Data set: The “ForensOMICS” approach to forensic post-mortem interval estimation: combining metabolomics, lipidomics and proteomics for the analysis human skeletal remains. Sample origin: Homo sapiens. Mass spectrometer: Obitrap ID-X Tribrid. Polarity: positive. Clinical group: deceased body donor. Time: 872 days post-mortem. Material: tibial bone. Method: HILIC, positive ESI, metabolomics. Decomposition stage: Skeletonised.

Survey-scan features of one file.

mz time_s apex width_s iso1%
992.743 177 1.1e5 6 -
242.099 177 1.1e5 3 -
949.721 177 1.1e5 7 -
527.368 177 1.1e5 5 -
832.633 177 1.1e5 6 -
410.171 177 1.1e5 3 -
291.195 177 1.0e5 10 -
427.316 177 1.0e5 7 -
453.331 177 1.0e5 9 -
721.505 177 9.9e4 6 -
607.429 177 9.9e4 6 -
857.597 177 9.6e4 11 135
184.096 177 9.5e4 3 -
389.257 177 8.4e4 11 -
391.259 177 7.5e4 5 -
466.315 177 7.5e4 4 -
565.360 177 7.4e4 5 -
468.388 177 7.2e4 14 -
264.159 177 7.0e4 7 -
255.206 177 6.9e4 10 -
458.347 177 6.8e4 13 -
360.274 177 6.7e4 10 -
185.092 177 5.5e4 3 -
224.128 178 6.0e5 3 11
625.728 178 5.1e5 3 109
432.280 178 3.9e5 13 -
640.403 178 3.9e5 3 103
236.164 178 3.7e5 5 13
476.306 178 3.7e5 8 25
863.535 178 3.6e5 6 137
393.275 178 3.6e5 5 -
131.162 178 3.5e5 5 -
885.548 178 3.2e5 2 106
246.206 178 3.2e5 5 23
520.332 178 3.0e5 12 28
929.573 178 2.7e5 3 66
907.561 178 2.5e5 3 106
453.296 178 2.5e5 5 38
704.509 178 2.4e5 3 -
362.232 178 1.9e5 4 -
813.571 178 1.9e5 3 101
770.548 178 1.7e5 3 -
228.195 178 1.5e5 3 -
367.259 178 1.3e5 4 -
951.587 178 1.3e5 3 116
696.436 178 1.2e5 8 -
155.081 178 1.1e5 3 -
734.520 178 1.0e5 16 -
332.279 178 9.5e4 3 -
450.285 178 9.0e4 3 -
577.867 178 8.7e4 8 -
749.037 178 8.5e4 7 -
401.262 178 7.4e4 6 -
379.259 178 7.3e4 3 -
302.171 178 6.7e4 3 -
393.210 178 5.8e4 6 -
381.239 178 4.1e5 3 26
497.358 178 3.5e5 5 23
655.079 178 3.5e5 3 83
166.086 178 2.8e5 3 -
242.175 178 2.7e5 4 -
267.170 178 2.7e5 6 -
455.313 178 2.0e5 3 -
486.342 178 1.9e5 5 34
756.031 178 1.8e5 3 47
311.232 178 1.8e5 5 29
425.301 178 1.7e5 4 -
343.161 178 1.5e5 4 -
592.753 178 1.5e5 4 -
344.279 178 1.5e5 6 -
799.555 178 1.4e5 3 110
511.327 178 1.4e5 3 -
669.754 178 1.2e5 10 131
526.430 178 1.2e5 3 -
876.659 178 1.2e5 5 -
973.601 178 1.1e5 2 -
563.737 178 1.0e5 10 -
467.301 178 1.0e5 7 -
365.143 178 9.9e4 3 -
568.399 178 9.8e4 7 84
368.243 178 9.5e4 14 -
254.113 178 9.2e4 3 -
457.327 178 8.8e4 5 -
321.217 178 8.6e4 6 -
270.144 178 8.2e4 20 -
771.051 178 7.5e4 11 -
644.408 178 7.3e4 3 -
489.314 178 7.3e4 8 -
666.421 178 7.2e4 3 -
304.190 178 7.1e4 5 -
108.081 178 7.0e4 5 -
170.096 178 6.8e4 2 -
300.191 178 6.7e4 5 -
400.305 178 5.7e4 10 -
408.238 178 5.7e4 6 -
220.133 179 1.0e5 3 -
167.106 179 6.1e4 3 -
267.131 179 2.1e5 5 -
416.337 179 6.6e4 13 -
300.155 179 6.2e4 3 -
